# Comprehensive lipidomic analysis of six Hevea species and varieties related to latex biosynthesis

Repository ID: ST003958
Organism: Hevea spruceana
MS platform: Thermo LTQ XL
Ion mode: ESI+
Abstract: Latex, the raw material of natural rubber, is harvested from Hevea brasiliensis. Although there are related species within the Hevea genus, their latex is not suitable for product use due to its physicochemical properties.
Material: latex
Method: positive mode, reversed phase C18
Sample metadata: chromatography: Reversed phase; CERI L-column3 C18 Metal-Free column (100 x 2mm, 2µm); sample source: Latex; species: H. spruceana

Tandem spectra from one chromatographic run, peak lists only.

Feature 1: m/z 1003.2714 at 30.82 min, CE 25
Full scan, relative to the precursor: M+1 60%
121.028:34 123.020:10 176.795:9 352.234:10 409.107:37 443.487:10 458.263:9 469.156:15 618.876:10 777.093:9 811.476:9 823.749:10 944.329:11 985.255:100 1001.317:12

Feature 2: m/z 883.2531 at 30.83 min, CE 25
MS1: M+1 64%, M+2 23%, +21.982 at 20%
121.028:100 125.918:12 213.054:73 256.096:16 451.760:15 573.372:16 626.100:15 697.187:23 733.766:13 735.839:14 883.251:88

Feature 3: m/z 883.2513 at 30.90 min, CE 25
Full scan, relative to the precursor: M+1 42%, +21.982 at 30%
121.028:93 148.118:15 150.168:16 162.052:15 200.937:17 209.133:18 213.053:75 233.207:16 253.078:17 340.409:21 375.132:17 460.223:17 527.678:15 600.862:16 616.300:16 631.731:17 697.180:26 706.732:16 883.247:100

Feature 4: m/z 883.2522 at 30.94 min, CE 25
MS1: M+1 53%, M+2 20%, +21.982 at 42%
101.058:15 121.027:83 211.244:19 213.053:86 261.212:19 264.776:24 374.898:19 396.858:24 402.945:17 697.181:33 883.249:100

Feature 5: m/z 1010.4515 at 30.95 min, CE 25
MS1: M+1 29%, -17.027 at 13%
101.095:87 146.145:77 177.985:100 188.842:82 430.111:95 447.926:76 468.847:98 536.742:94 673.845:87 724.963:88 799.947:93

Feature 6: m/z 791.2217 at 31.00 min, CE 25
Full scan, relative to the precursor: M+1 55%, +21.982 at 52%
121.028:100 162.819:11 213.053:18 217.919:12 281.050:10 406.276:12 603.932:11 789.203:21 791.226:60

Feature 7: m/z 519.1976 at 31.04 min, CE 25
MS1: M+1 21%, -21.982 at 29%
127.084:10 132.094:8 147.968:8 246.990:9 396.120:9 463.077:9 519.196:100

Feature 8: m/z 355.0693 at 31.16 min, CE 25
100.049:18 125.840:17 159.956:20 219.037:17 227.093:21 328.012:21 345.064:26 355.069:100

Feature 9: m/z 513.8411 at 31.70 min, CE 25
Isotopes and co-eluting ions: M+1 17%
261.284:89 291.208:100 314.820:92 478.720:94
